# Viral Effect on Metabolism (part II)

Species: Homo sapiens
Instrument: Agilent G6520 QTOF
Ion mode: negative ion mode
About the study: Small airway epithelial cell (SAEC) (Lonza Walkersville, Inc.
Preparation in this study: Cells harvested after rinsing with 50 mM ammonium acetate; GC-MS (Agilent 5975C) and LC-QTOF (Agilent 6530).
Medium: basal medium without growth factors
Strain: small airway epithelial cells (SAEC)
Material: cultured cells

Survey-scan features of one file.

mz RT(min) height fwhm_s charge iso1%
195.031 22.31 7.5e2 19 - -
374.855 22.33 8.1e2 17 - -
280.903 22.33 7.8e2 27 - -
214.913 22.34 1.4e3 49 - -
312.902 22.34 8.6e2 69 - -
214.912 22.36 1.2e3 14 - -
463.296 22.36 9.6e2 6 - -
409.281 22.36 8.7e2 22 - -
272.936 22.36 8.5e2 19 - -
196.994 22.36 8.0e2 13 - -
196.932 22.36 7.9e2 11 - -
592.336 22.38 8.6e2 35 - -
345.012 22.38 8.6e2 81 - -
441.872 22.38 7.7e2 26 - -
370.866 22.39 1.3e3 10 - -
271.027 22.41 9.3e2 11 - -
434.971 22.41 8.7e2 21 - -
215.037 22.41 7.5e2 17 - -
227.200 22.43 9.6e2 42 - -
463.284 22.44 8.1e2 5 - -
354.852 22.44 8.0e2 25 - -
294.892 22.46 1.2e3 40 - -
263.038 22.46 1.2e3 70 - -
306.075 22.46 9.1e2 20 - -
459.311 22.48 1.5e3 214 - -
132.996 22.48 9.9e2 101 - -
448.269 22.48 8.8e2 36 - -
271.082 22.48 8.7e2 5 - -
260.921 22.49 1.2e3 10 - -
432.264 22.49 1.1e3 92 - -
624.408 22.49 8.5e2 36 - -
583.338 22.49 8.2e2 10 - -
167.025 22.51 1.3e3 74 - -
337.232 22.53 9.9e2 8 - -
391.245 22.53 7.6e2 9 - -
409.282 22.53 7.6e2 12 - -
197.037 22.54 1.1e3 51 - -
391.251 22.54 1.0e3 18 - -
196.991 22.54 1.0e3 12 - -
312.984 22.56 1.0e3 20 - -
